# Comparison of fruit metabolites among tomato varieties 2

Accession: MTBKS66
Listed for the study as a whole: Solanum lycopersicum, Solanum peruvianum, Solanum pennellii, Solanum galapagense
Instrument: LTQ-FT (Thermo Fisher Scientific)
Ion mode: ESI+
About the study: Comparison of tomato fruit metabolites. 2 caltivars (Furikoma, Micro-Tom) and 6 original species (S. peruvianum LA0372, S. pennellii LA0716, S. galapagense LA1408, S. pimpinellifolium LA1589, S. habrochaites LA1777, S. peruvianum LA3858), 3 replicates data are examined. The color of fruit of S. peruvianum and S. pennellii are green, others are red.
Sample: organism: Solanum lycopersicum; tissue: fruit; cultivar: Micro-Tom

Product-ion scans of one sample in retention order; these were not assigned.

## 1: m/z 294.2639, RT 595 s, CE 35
172.882 2
249.054 100
276.166 3

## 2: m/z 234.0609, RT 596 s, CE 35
188.121 68
190.119 10
191.974 15
192.999 35
197.060 8
198.065 17
206.227 39
216.058 100
217.016 26
219.019 10

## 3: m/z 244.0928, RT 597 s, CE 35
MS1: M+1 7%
112.112 100

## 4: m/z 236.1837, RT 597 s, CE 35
86.110 100
87.112 55
166.170 13

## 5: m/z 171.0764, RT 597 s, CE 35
109.101 30
110.957 28
125.132 38
127.023 31
135.099 29
139.021 77
140.942 34
143.086 47
150.149 12
153.019 100

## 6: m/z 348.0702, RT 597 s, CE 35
119.152 5
136.083 100

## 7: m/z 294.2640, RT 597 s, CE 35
173.194 2
249.159 100
276.118 6

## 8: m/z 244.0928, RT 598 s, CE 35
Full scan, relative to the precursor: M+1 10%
112.100 100

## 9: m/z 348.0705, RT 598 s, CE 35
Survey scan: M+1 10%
119.133 5
136.112 100

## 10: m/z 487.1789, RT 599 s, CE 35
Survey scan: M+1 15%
244.047 100

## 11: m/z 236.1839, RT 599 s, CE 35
86.111 100
87.098 56
166.150 16

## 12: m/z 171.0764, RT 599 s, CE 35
89.104 100
125.069 8
126.850 10
129.062 8
135.005 5
138.173 5
140.177 5
147.030 5
150.133 30
153.196 5

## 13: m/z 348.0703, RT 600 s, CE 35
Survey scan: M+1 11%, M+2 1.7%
119.117 4
136.100 100

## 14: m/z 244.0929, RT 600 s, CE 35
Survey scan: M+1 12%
112.096 100
202.036 2

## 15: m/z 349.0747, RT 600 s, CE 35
119.067 4
120.153 6
136.104 89
137.160 100
175.202 6

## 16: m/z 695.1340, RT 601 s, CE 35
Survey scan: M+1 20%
348.088 100

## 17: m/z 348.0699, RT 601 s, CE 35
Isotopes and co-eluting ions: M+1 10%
119.074 4
136.080 100

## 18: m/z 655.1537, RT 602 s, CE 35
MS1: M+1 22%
308.127 4
348.072 100

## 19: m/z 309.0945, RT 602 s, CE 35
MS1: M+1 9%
144.066 3
145.120 2
162.028 26
163.109 26
179.041 88
180.090 100
233.082 6
234.150 23
291.123 10
292.120 2

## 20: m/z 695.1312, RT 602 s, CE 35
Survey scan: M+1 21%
348.051 100

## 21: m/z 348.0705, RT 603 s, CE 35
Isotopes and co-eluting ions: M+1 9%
119.089 6
136.066 100

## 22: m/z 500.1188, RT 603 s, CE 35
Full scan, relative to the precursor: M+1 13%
242.262 100
283.092 38
298.285 38
304.246 24
316.395 63
353.235 15
472.789 49
482.267 46
490.759 83

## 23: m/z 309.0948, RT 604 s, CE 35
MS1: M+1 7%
144.121 3
145.132 3
162.030 24
163.091 25
179.018 77
180.045 100
233.047 6
234.064 25
273.158 2
291.119 10

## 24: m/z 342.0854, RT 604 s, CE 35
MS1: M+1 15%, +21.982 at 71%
150.168 46
179.883 3
274.054 100
299.984 4
309.875 5
313.340 4
314.298 6
324.186 11
325.084 4
332.970 3

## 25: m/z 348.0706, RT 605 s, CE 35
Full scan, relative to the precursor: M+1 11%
119.105 5
136.087 100

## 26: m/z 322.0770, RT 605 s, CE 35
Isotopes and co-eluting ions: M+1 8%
130.062 100
304.073 3

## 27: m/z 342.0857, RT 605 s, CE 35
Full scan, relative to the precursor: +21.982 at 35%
133.148 4
150.124 66
168.207 2
274.105 100
277.839 2
299.822 5
309.999 3
323.262 3
324.116 2
324.940 3

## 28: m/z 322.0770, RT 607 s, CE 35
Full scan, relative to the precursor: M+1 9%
130.058 100
302.984 3
303.990 4

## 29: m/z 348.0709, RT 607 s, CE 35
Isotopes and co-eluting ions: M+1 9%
119.012 4
136.099 100

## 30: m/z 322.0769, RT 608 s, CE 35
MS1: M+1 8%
130.055 100
304.045 5

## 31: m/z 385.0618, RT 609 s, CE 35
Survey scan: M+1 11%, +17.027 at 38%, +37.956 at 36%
129.079 17
139.051 13
147.055 7
157.092 7
175.068 52
192.992 100
366.256 3
367.208 4

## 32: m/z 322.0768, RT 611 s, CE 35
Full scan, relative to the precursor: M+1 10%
130.073 100
286.093 2
303.006 6
304.058 6

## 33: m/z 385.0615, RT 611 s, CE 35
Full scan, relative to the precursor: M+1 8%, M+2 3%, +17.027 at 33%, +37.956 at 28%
129.137 14
139.051 10
147.091 8
157.056 17
175.032 53
193.041 100
222.234 2
367.208 2

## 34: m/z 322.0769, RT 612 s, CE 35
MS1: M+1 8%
130.046 100
303.076 6
304.062 7

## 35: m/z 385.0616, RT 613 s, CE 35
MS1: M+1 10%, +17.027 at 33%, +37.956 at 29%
129.038 22
138.927 9
147.086 6
156.906 7
174.996 51
192.978 100
253.023 3
366.220 4
367.235 6

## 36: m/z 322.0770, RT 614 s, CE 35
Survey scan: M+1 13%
130.069 100
303.225 3
304.101 4

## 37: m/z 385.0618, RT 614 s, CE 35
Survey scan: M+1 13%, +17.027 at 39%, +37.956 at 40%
129.036 17
139.161 8
147.101 10
156.997 5
175.001 57
193.001 100
317.099 6
323.082 5
324.230 5
367.311 13

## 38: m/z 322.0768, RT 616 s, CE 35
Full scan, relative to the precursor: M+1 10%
130.077 100
193.132 3
304.017 8

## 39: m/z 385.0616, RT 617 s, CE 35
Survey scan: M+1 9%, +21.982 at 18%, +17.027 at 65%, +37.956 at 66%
129.119 14
147.106 8
157.078 7
175.013 37
192.891 100
273.286 7
294.953 5
299.106 4
349.419 7
366.987 18

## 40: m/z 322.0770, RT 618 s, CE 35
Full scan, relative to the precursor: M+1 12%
130.024 100
193.114 3
303.948 6
304.874 2

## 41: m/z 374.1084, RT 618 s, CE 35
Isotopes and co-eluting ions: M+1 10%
135.935 7
165.046 9
182.019 100
268.107 4
325.254 8
331.028 5
343.283 8
346.143 9
356.328 4
357.198 7

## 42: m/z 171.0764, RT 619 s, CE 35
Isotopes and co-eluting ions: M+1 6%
102.885 23
109.127 40
115.076 16
127.050 57
135.129 13
141.186 15
141.949 20
142.976 43
153.140 100

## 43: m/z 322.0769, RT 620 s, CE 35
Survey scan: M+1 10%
130.146 100
176.094 4
193.164 5
285.958 3
304.000 9

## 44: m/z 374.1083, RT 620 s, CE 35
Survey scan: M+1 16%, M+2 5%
165.154 3
173.185 5
182.070 100
288.100 2
316.225 3
328.312 2
330.136 3
331.881 5
350.949 2
356.107 12

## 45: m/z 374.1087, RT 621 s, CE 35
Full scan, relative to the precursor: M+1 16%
165.182 11
182.155 100
217.058 2
278.007 4
324.038 3
329.871 6
339.031 2
355.778 2

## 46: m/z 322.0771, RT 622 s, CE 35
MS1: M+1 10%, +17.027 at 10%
130.062 100
176.043 3
193.114 7
254.229 2
276.117 4
286.079 4
304.014 13

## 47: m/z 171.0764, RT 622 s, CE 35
78.987 19
87.105 12
108.937 20
114.993 15
127.089 26
129.122 24
143.066 68
153.181 100
154.138 14
156.196 19

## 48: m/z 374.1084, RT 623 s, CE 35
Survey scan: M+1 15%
182.205 100
208.982 5
253.038 7
267.755 5
312.046 11
325.162 8
328.728 5
342.135 5
356.073 20
360.254 7

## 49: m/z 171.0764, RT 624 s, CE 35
81.031 8
93.074 4
98.936 2
119.107 2
129.101 12
142.048 3
150.185 25
153.196 100
156.080 20

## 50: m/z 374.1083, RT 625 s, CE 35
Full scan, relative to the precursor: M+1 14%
136.123 4
182.077 100
218.050 14
267.986 7
268.811 6
312.291 5
325.079 10
337.976 9
344.242 5
355.922 22

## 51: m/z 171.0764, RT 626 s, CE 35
89.077 100
101.029 3
109.145 4
141.046 4
143.028 3
153.126 58
156.067 3
168.905 2

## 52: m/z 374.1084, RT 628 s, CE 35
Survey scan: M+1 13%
165.095 11
182.165 100
217.078 4
288.116 5
299.851 7
324.111 6
328.182 9
329.689 4
342.119 5
356.127 27

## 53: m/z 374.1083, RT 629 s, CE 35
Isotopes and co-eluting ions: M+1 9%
182.148 100
309.836 13
328.048 5
328.984 5
330.034 4
342.042 7
343.020 3
344.236 10
347.284 3
356.034 34

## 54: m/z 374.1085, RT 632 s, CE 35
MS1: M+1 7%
163.995 4
165.111 12
182.108 100
268.155 13
331.136 4
342.100 6
346.084 5
356.095 20
356.811 8
365.164 8

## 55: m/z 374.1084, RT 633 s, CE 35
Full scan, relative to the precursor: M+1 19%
165.065 11
178.127 3
182.194 100
268.172 3
297.299 4
329.335 7
338.211 3
343.301 3
346.093 2
356.058 11

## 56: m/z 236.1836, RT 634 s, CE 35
86.117 100
87.125 62
166.076 15

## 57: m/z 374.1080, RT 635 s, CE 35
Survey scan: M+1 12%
165.134 11
182.069 100
242.230 12
272.760 15
274.149 14
276.926 17
325.275 15
328.017 17
355.345 23
356.294 18

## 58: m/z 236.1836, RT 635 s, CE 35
86.100 100
166.191 14

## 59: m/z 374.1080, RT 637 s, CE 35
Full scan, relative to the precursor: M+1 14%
162.867 54
164.184 25
231.175 23
268.080 100
298.332 26
329.224 21
346.938 19
355.981 77
357.180 80
360.057 91

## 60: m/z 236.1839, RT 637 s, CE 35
86.116 100
166.103 15

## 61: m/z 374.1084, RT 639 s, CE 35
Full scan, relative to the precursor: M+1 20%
152.927 20
182.134 63
218.185 27
268.112 30
294.224 16
310.385 15
328.237 33
330.226 26
342.938 31
355.925 100

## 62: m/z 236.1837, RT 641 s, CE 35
86.119 100
166.093 14

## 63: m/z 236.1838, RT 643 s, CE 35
86.113 100
166.191 13

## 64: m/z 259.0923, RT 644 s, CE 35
130.090 100

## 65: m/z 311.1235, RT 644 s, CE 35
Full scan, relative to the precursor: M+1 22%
182.172 100
244.997 25
246.141 26
247.053 44
265.108 22
268.934 25
275.091 16
283.018 96
284.017 29
293.099 31

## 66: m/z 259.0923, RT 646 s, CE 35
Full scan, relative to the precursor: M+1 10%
130.121 100

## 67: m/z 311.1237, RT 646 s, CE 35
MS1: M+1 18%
182.167 100
205.013 12
244.952 22
246.104 16
247.202 28
265.000 14
268.898 18
282.925 79
284.099 12
293.006 20

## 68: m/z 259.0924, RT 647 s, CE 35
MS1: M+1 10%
109.136 3
131.001 4
161.109 3
185.104 4
213.192 100
218.074 6
222.975 3
227.070 3
231.182 4
241.039 7

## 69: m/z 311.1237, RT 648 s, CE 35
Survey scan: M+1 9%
182.226 100
203.938 12
245.118 18
246.202 17
247.163 27
265.151 13
269.014 24
282.970 79
284.049 14
293.099 22

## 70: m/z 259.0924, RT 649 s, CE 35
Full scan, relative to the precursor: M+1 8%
84.076 100
185.053 4
213.239 32
218.038 5
236.000 3
240.953 6

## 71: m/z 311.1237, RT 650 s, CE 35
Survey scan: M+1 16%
182.195 100
245.068 17
246.114 16
247.058 36
265.131 30
268.937 17
275.046 17
283.086 65
284.120 21
293.043 22

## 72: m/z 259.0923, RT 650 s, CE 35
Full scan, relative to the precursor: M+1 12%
130.113 100

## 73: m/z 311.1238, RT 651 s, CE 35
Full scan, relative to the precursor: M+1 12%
182.113 100
245.018 11
246.021 10
247.123 26
265.137 22
267.998 8
269.011 16
282.997 57
284.035 9
293.096 25

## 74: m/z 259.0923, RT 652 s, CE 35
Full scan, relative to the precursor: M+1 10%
130.079 100

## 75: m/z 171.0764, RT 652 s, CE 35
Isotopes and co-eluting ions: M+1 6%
73.092 14
93.084 5
99.067 8
109.143 28
111.101 6
112.970 5
115.054 4
125.006 8
153.140 100
154.155 15

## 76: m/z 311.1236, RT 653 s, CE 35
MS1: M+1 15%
182.113 100
245.152 19
246.095 14
247.118 30
248.123 10
265.129 21
268.910 20
283.070 78
284.113 14
293.070 23

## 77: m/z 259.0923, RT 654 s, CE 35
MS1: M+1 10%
130.053 100

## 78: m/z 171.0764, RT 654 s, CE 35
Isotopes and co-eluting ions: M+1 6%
72.056 40
99.010 10
100.985 5
125.096 10
130.082 15
135.038 7
143.130 27
151.142 14
153.187 100
156.110 8

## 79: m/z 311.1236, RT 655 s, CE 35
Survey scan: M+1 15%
182.157 100
204.078 7
245.159 18
246.201 9
247.133 28
248.154 9
265.094 15
268.950 17
283.126 52
293.113 20

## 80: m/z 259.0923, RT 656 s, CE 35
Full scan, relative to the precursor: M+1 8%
130.081 100

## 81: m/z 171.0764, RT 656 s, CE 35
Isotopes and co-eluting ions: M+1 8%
99.064 9
101.116 17
114.108 24
115.142 22
130.150 21
134.953 3
139.146 9
153.163 100
154.186 23

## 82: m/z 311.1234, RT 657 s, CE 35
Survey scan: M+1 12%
182.207 100
205.074 14
245.046 15
246.172 16
247.067 42
269.061 25
275.050 11
283.026 79
284.116 22
293.120 30

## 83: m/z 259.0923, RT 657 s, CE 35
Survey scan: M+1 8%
130.077 100

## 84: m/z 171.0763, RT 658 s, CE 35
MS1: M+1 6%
89.104 100
97.967 2
129.165 7
138.890 6
153.128 29
154.059 6
159.179 7

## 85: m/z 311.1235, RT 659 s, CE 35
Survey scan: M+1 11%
182.027 100
245.033 20
246.138 12
247.109 45
248.153 12
265.078 20
268.925 13
283.045 75
284.079 16
293.077 29

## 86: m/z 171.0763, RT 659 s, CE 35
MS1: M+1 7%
71.963 26
100.940 16
107.091 11
108.979 22
127.137 28
129.925 15
138.905 9
143.123 49
153.098 100
156.200 36

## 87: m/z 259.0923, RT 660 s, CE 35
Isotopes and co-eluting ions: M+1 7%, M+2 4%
130.080 100

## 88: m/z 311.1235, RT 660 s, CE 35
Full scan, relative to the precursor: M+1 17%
182.215 100
245.119 25
246.083 20
247.063 44
248.104 13
268.989 27
275.156 17
283.015 82
284.004 16
292.963 23

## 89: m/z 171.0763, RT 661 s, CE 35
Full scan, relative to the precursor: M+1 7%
72.097 23
111.139 5
113.058 23
115.064 16
124.960 45
127.093 18
129.144 19
129.927 12
148.106 10
153.056 100

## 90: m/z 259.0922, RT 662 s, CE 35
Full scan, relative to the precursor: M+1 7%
130.078 100
213.229 2

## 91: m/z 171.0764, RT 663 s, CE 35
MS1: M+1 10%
99.132 11
100.128 18
109.085 28
111.113 23
125.085 28
127.041 16
130.070 24
132.914 15
141.069 21
153.143 100

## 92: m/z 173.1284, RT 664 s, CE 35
114.892 14
127.117 39
130.164 16
132.120 69
145.179 84
152.169 32
155.143 100
156.049 23
164.129 79
164.792 69

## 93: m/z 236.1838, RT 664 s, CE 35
86.121 100
166.201 12

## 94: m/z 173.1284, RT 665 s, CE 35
99.054 10
100.035 11
117.043 8
127.130 46
128.045 6
129.162 9
141.098 8
145.096 76
155.056 100
155.905 41

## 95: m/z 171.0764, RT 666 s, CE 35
57.049 20
67.044 38
97.101 9
109.145 87
125.160 56
127.129 10
129.971 42
139.069 19
143.085 65
153.024 100

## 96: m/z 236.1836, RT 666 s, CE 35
86.105 100
166.157 12

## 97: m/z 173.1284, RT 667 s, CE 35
84.950 7
117.143 8
126.056 5
128.827 7
131.163 22
132.054 91
145.171 96
152.146 20
155.046 100
155.908 37

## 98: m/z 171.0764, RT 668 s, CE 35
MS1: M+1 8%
71.896 100
95.102 30
113.107 47
125.040 33
128.153 42
130.175 90
148.002 45
148.994 52
154.176 50
164.944 23

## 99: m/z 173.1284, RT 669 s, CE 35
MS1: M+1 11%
113.132 6
114.954 6
117.153 14
127.148 33
129.079 10
145.140 100
155.074 90
155.941 11
161.024 6
164.122 100

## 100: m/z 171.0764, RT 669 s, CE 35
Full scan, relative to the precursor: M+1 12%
113.061 5
127.007 24
139.037 100
143.003 18
144.154 20

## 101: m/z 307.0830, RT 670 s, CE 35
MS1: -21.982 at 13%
130.105 100
132.157 4
179.086 3
231.119 3
260.791 5
270.199 8
276.275 9
299.198 11

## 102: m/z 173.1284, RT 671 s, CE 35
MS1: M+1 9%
77.062 7
115.139 4
117.014 7
131.173 20
132.133 49
141.144 8
145.115 45
152.912 5
155.165 100
160.892 4

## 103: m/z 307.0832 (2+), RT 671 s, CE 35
130.067 81
242.756 29
269.653 35
275.587 38
298.548 76
355.080 100
409.072 14
484.110 50
485.145 8
538.160 15

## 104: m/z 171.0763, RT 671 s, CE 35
109.061 70
111.041 16
125.088 68
129.144 19
130.080 52
143.123 63
159.885 100

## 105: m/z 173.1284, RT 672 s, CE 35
81.099 5
112.948 7
115.074 8
117.044 18
127.164 61
129.064 14
132.098 72
141.162 8
143.135 13
145.153 100

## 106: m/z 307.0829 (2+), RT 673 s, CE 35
130.065 96
242.577 27
243.210 10
269.716 32
275.645 49
298.637 97
355.076 100
409.180 13
484.106 63
538.151 16

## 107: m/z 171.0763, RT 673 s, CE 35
57.073 17
111.126 31
124.975 28
127.078 21
129.012 22
129.931 42
134.114 55
139.105 18
153.167 100
156.039 15

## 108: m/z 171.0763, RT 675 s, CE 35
71.004 11
111.000 22
115.136 23
127.034 17
129.038 7
130.067 12
143.163 46
150.146 48
153.109 100
155.896 6

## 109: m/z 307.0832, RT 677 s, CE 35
130.107 100
131.071 2
132.155 4
179.108 3
231.111 2
242.809 35
244.054 2
289.062 2
299.231 12

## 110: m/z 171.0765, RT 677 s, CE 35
85.943 12
97.073 10
115.064 27
125.131 21
127.087 7
141.125 32
142.915 41
150.874 7
153.080 100
155.857 16

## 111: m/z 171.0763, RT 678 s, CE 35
89.119 100
126.143 3
127.075 3
129.161 10
143.181 8
150.076 4
153.166 15

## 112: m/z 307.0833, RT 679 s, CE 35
130.140 100
131.097 3
179.140 2
231.033 3
242.726 46
243.960 4
269.725 41
280.057 6
289.173 6
299.167 14

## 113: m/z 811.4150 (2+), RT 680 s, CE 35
666.533 11
680.417 46
722.858 12
736.940 100
737.988 5
788.496 20
793.656 7
1066.483 6
1165.518 15
1222.625 5

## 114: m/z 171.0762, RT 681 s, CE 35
89.055 100
114.076 3
127.155 3
139.110 8
142.900 15
153.165 20

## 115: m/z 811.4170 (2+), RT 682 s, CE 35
666.551 12
680.242 47
680.978 15
722.800 15
736.769 100
737.447 27
788.489 27
793.631 9
1164.512 10
1165.516 20

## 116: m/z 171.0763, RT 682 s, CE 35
73.077 11
115.122 25
125.164 13
128.842 11
130.143 21
139.154 25
143.187 100
148.984 19
158.984 63
161.951 32

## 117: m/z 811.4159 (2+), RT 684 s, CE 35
666.202 15
680.222 56
680.983 18
722.789 15
736.782 100
737.559 37
788.448 22
793.988 13
1164.461 9
1165.495 20

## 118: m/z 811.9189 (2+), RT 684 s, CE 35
666.725 12
680.703 67
681.452 14
723.444 18
736.675 39
737.323 100
737.944 33
788.990 33
1165.700 16
1166.590 16
